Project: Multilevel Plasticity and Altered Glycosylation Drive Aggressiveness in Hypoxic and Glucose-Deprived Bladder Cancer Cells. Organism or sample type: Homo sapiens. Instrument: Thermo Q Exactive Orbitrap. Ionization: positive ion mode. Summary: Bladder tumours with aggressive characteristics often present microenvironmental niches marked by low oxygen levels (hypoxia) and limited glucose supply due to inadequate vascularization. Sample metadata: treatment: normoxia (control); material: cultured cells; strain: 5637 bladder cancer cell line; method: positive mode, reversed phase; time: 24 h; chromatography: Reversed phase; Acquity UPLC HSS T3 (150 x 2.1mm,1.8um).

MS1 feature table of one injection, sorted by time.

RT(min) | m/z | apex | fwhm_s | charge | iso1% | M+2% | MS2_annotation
8.08 | 265.2160 | 1.0e6 | 7 | 1 | 16 | - |
8.12 | 480.3083 | 5.7e5 | 8 | 1 | 31 | - | LPE 18:1, C23H46NO7P [M+H]+
8.14 | 438.2977 | 6.7e5 | 7 | 1 | 23 | - |
8.19 | 522.3552 | 2.6e6 | 8 | 1 | 29 | 6 | LPC 18:1, C26H52NO7P [M+H]+
8.19 | 280.6547 | 7.4e5 | 9 | 2 | 34 | - |
8.21 | 89.0715 | 1.7e6 | 7 | - | - | - |
8.21 | 104.1074 | 9.3e5 | 11 | - | - | - | C5H14NO+
8.25 | 81.5212 | 1.7e6 | 29 | - | - | - |
8.25 | 308.2793 | 9.3e5 | 8 | 1 | 18 | - | C16H38NO4+
8.25 | 291.2527 | 8.5e5 | 9 | 1 | 16 | - |
8.25 | 247.2267 | 6.0e5 | 8 | 1 | 14 | - |
8.25 | 245.1747 | 3.9e5 | 8 | - | - | - |
8.43 | 173.0786 | 3.9e5 | 124 | - | - | - |
8.47 | 399.2504 | 1.9e6 | 7 | 1 | 21 | - | C18H40O7P+
8.47 | 163.0753 | 8.5e5 | 12 | 1 | 11 | - | C10H11O2+
8.61 | 313.1431 | 1.5e7 | 5 | 1 | 21 | 2 |
8.61 | 335.1250 | 5.2e6 | 7 | 1 | 20 | 3 |
8.61 | 351.0990 | 2.5e6 | 8 | 1 | 19 | 7 |
8.61 | 91.0548 | 1.7e6 | 7 | 1 | 7 | - |
8.61 | 319.1514 | 7.9e5 | 8 | 1 | 22 | - |
8.61 | 358.2010 | 4.6e5 | 7 | 1 | 24 | - |
8.63 | 364.2691 | 7.8e5 | 7 | 1 | 20 | - |
8.63 | 143.1067 | 3.8e5 | 8 | - | - | - |
8.72 | 269.2474 | 7.3e5 | 5 | - | - | - | C17H33O2+
8.74 | 149.0712 | 7.8e5 | 5 | - | - | - |
8.76 | 223.0964 | 3.5e6 | 6 | 1 | 10 | - |
8.76 | 563.3184 | 5.8e5 | 16 | 1 | 35 | - |
8.76 | 167.0338 | 4.3e5 | 8 | - | - | - |
8.78 | 279.1587 | 1.4e8 | 9 | 1 | 18 | 2 |
8.78 | 301.1408 | 1.7e7 | 10 | 1 | 18 | 2 |
8.78 | 317.1147 | 6.2e6 | 9 | 1 | 19 | 8 |
8.78 | 121.0286 | 3.7e6 | 8 | 1 | 8 | - |
8.78 | 437.2081 | 1.6e6 | 6 | 2 | 48 | - |
8.78 | 318.6456 | 1.5e6 | 6 | 2 | 40 | - |
8.78 | 579.2921 | 1.3e6 | 9 | 1 | 35 | 6 |
8.78 | 511.4720 | 1.0e6 | 5 | 1 | 40 | - | C32H63O4+
8.78 | 641.2619 | 7.7e5 | 6 | 1 | 32 | - |
8.78 | 83.0610 | 7.6e5 | 255 | - | - | - |
8.78 | 298.1324 | 6.7e5 | 6 | 2 | 39 | - |
8.78 | 497.4561 | 6.5e5 | 5 | - | - | - |
8.78 | 302.0697 | 5.9e5 | 9 | 1 | 17 | - |
8.78 | 429.2195 | 4.7e5 | 6 | - | - | - |
8.78 | 290.1437 | 4.3e5 | 6 | 2 | 44 | - |
8.80 | 149.0233 | 1.9e8 | 8 | 1 | 9 | 1 |
8.80 | 205.0859 | 3.1e7 | 8 | 1 | 12 | 1 | C12H13O3+
8.80 | 190.0498 | 4.1e6 | 9 | 1 | 12 | - | C10H8NO3+
8.80 | 285.1669 | 1.4e6 | 21 | 1 | 20 | - |
8.80 | 200.0832 | 1.3e6 | 8 | 2 | 24 | - |
8.80 | 363.1111 | 1.0e6 | 9 | 1 | 21 | - |
8.80 | 404.1377 | 7.1e5 | 9 | 1 | 20 | - |
8.80 | 220.5964 | 6.5e5 | 9 | 2 | 27 | - |
8.80 | 209.0885 | 3.8e5 | 8 | - | - | - |
8.83 | 279.0347 | 8.4e5 | 9 | - | - | - |
8.83 | 136.0246 | 5.4e5 | 5 | - | - | - |
8.83 | 279.2790 | 4.2e5 | 9 | - | - | - |
8.85 | 273.1846 | 3.7e5 | 7 | - | - | - |
9.00 | 261.2422 | 8.1e5 | 7 | 1 | 17 | - |
9.00 | 322.2949 | 4.3e5 | 8 | 1 | 23 | - |
9.03 | 305.2683 | 4.0e5 | 9 | 1 | 18 | - |
9.05 | 172.1331 | 1.4e6 | 7 | - | - | - | C9H18NO2+
9.05 | 170.1175 | 1.3e6 | 7 | - | - | - | C9H16NO2+
9.05 | 109.1015 | 9.4e5 | 7 | - | - | - |
9.05 | 153.0909 | 8.2e5 | 7 | - | - | - | C9H13O2+
9.05 | 135.0805 | 8.1e5 | 7 | - | - | - |
9.05 | 352.2456 | 8.0e5 | 7 | - | - | - |
9.05 | 125.0963 | 4.6e5 | 7 | - | - | - |
9.05 | 155.1066 | 4.3e5 | 7 | - | - | - |
9.05 | 107.0859 | 3.6e5 | 7 | - | - | - |
9.09 | 482.3237 | 9.0e5 | 7 | 1 | 29 | - |
9.23 | 524.3708 | 8.7e5 | 8 | 1 | 30 | - | LPC 18:0, C26H54NO7P [M+H]+
9.23 | 188.1281 | 7.6e5 | 7 | - | - | - | C9H18NO3+
9.23 | 170.1175 | 4.6e5 | 7 | - | - | - | C9H16NO2+
9.25 | 172.1332 | 1.7e6 | 7 | 1 | 11 | - | C9H18NO2+
9.25 | 109.1015 | 1.1e6 | 7 | 1 | 8 | - |
9.25 | 155.1066 | 4.6e5 | 7 | - | - | - |
9.25 | 352.2456 | 4.1e5 | 7 | - | - | - |
9.32 | 89.0715 | 1.4e6 | 9 | - | - | - |
9.36 | 308.2581 | 6.2e5 | 7 | 1 | 19 | - | C19H34NO2+
9.41 | 144.9822 | 1.7e6 | 241 | - | - | - |
9.50 | 89.0715 | 1.4e6 | 22 | - | - | - |
9.50 | 466.3290 | 5.7e5 | 8 | 1 | 23 | - |
9.52 | 403.2323 | 6.0e5 | 7 | 1 | 20 | - |
9.59 | 502.3159 | 1.0e6 | 4 | 1 | 29 | - | C29H44NO6+
9.59 | 485.2894 | 6.4e5 | 5 | - | - | - | C29H41O6+
9.61 | 280.2632 | 1.2e6 | 5 | 1 | 18 | - |
9.70 | 275.2580 | 8.7e5 | 7 | 1 | 18 | - |
9.70 | 336.3105 | 4.4e5 | 7 | 1 | 22 | - |
9.70 | 380.3369 | 4.1e5 | 7 | - | - | - |
9.70 | 292.2844 | 3.9e5 | 7 | - | - | - |
9.77 | 703.5729 | 1.3e6 | 68 | - | - | - |
9.86 | 251.0466 | 2.9e6 | 8 | 1 | 14 | - |
9.86 | 363.1716 | 4.1e5 | 5 | - | - | - |
9.99 | 786.5979 | 9.4e5 | 421 | 1 | 52 | 27 | PC 36:2, C44H84NO8P [M+H]+
9.99 | 704.5762 | 5.6e5 | 69 | - | - | - |
10.02 | 760.5823 | 2.8e6 | 328 | 1 | 47 | 13 | PC 34:1, C42H82NO8P [M+H]+
10.02 | 732.5518 | 1.6e6 | 130 | 1 | 48 | 27 |
10.02 | 758.5668 | 9.4e5 | 328 | 1 | 50 | - | PC 34:2, C42H80NO8P [M+H]+
10.09 | 89.0715 | 1.2e6 | 12 | - | - | - |
10.13 | 200.1645 | 4.0e5 | 8 | - | - | - | C11H22NO2+
10.15 | 256.2633 | 4.8e6 | 5 | 1 | 18 | - | Palmitamide, C16H33NO [M+H]+
